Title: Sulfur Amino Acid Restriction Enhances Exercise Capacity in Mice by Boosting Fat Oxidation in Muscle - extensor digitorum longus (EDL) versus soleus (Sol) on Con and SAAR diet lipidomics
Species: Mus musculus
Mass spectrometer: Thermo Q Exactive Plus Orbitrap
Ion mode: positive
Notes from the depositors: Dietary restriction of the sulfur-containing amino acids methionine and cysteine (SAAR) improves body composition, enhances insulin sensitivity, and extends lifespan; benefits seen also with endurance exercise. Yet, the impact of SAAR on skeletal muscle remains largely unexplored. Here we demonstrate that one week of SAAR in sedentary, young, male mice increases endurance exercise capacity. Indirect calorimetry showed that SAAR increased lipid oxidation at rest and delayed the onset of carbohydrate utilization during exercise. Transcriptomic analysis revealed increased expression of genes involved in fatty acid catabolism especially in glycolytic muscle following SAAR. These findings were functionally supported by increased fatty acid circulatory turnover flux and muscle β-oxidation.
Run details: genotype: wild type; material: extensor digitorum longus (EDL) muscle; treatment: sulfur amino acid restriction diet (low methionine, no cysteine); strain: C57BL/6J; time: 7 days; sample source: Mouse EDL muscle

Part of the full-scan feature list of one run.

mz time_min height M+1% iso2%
707.032 8.85 2.5e4 - -
464.286 8.85 2.5e4 - -
488.358 8.85 2.4e4 - -
327.230 8.87 2.9e5 23 -
443.335 8.87 1.9e5 19 -
269.226 8.87 1.5e5 - -
351.207 8.87 1.0e5 - -
421.353 8.87 9.9e4 - -
494.442 8.87 7.1e4 - -
466.411 8.87 4.9e4 - -
508.458 8.87 4.0e4 - -
962.736 8.87 2.9e4 - -
546.365 8.87 2.9e4 - -
321.279 8.87 2.7e4 - -
688.521 8.87 2.7e4 - -
550.360 8.87 2.6e4 - -
340.260 8.87 2.4e4 - -
579.428 8.90 2.0e5 61 -
323.176 8.90 1.0e5 - -
478.353 8.90 9.0e4 - -
438.299 8.90 8.8e4 - -
286.274 8.90 7.1e4 - -
520.458 8.90 6.5e4 - -
492.369 8.90 6.0e4 - -
254.248 8.90 4.3e4 - -
945.653 8.90 3.5e4 - -
456.231 8.90 3.2e4 - -
420.259 8.90 2.9e4 - -
906.674 8.90 2.7e4 - -
445.223 8.90 2.6e4 - -
281.175 8.90 2.4e4 - -
383.141 8.92 8.2e4 - -
464.359 8.92 6.7e4 - -
923.640 8.92 3.9e4 89 -
385.379 8.92 3.5e4 - -
267.159 8.92 2.5e4 - -
419.316 8.92 2.4e4 - -
351.290 8.92 2.2e4 - -
557.414 8.95 1.6e5 67 -
275.258 8.95 5.4e4 - -
719.621 8.95 4.7e4 - -
389.268 8.95 3.9e4 - -
510.401 8.95 3.0e4 - -
622.106 8.95 2.9e4 - -
273.221 8.97 1.1e5 - -
342.300 8.97 6.1e4 - -
901.627 8.97 4.7e4 108 -
374.363 8.97 3.9e4 - -
607.096 8.97 2.7e4 - -
590.391 8.97 2.3e4 - -
253.105 8.97 2.2e4 - -
476.432 9.00 1.2e5 31 -
422.384 9.00 7.6e4 - -
589.948 9.00 2.7e4 - -
371.163 9.00 2.6e4 - -
762.673 9.00 2.5e4 - -
410.348 9.00 2.4e4 - -
377.326 9.02 2.8e5 19 -
535.401 9.02 1.8e5 41 -
399.308 9.02 1.6e5 - -
281.248 9.02 1.5e5 18 -
450.416 9.02 1.1e5 24 -
879.613 9.02 9.1e4 83 -
339.326 9.02 5.6e4 - -
464.431 9.02 5.2e4 - -
323.295 9.02 5.0e4 - -
340.394 9.02 4.7e4 - -
449.079 9.02 4.0e4 - -
592.420 9.02 3.8e4 77 -
295.263 9.02 3.7e4 - -
313.215 9.02 3.2e4 - -
272.258 9.02 2.3e4 - -
560.381 9.02 2.2e4 - -
355.070 9.05 2.7e5 - -
559.131 9.05 1.9e5 40 24
519.140 9.05 1.7e5 43 25
610.239 9.05 1.2e5 43 -
444.332 9.05 1.1e5 - -
614.194 9.05 1.0e5 36 -
449.287 9.05 9.5e4 - -
251.047 9.05 9.0e4 - -
445.120 9.05 8.8e4 - -
558.169 9.05 8.4e4 - -
356.069 9.05 5.8e4 - -
374.097 9.05 5.0e4 - -
341.157 9.05 4.6e4 - -
568.192 9.05 4.4e4 - -
595.203 9.05 4.3e4 - -
357.067 9.05 4.1e4 - -
619.203 9.05 4.0e4 - -
562.359 9.05 2.9e4 - -
576.375 9.05 2.7e4 - -
857.600 9.07 1.2e5 86 -
427.306 9.07 8.9e4 - -
578.079 9.07 3.7e4 - -
291.196 9.07 2.3e4 - -
835.587 9.10 1.5e5 94 -
513.388 9.10 1.3e5 46 -
464.314 9.10 1.1e5 - -
277.215 9.10 3.7e4 - -
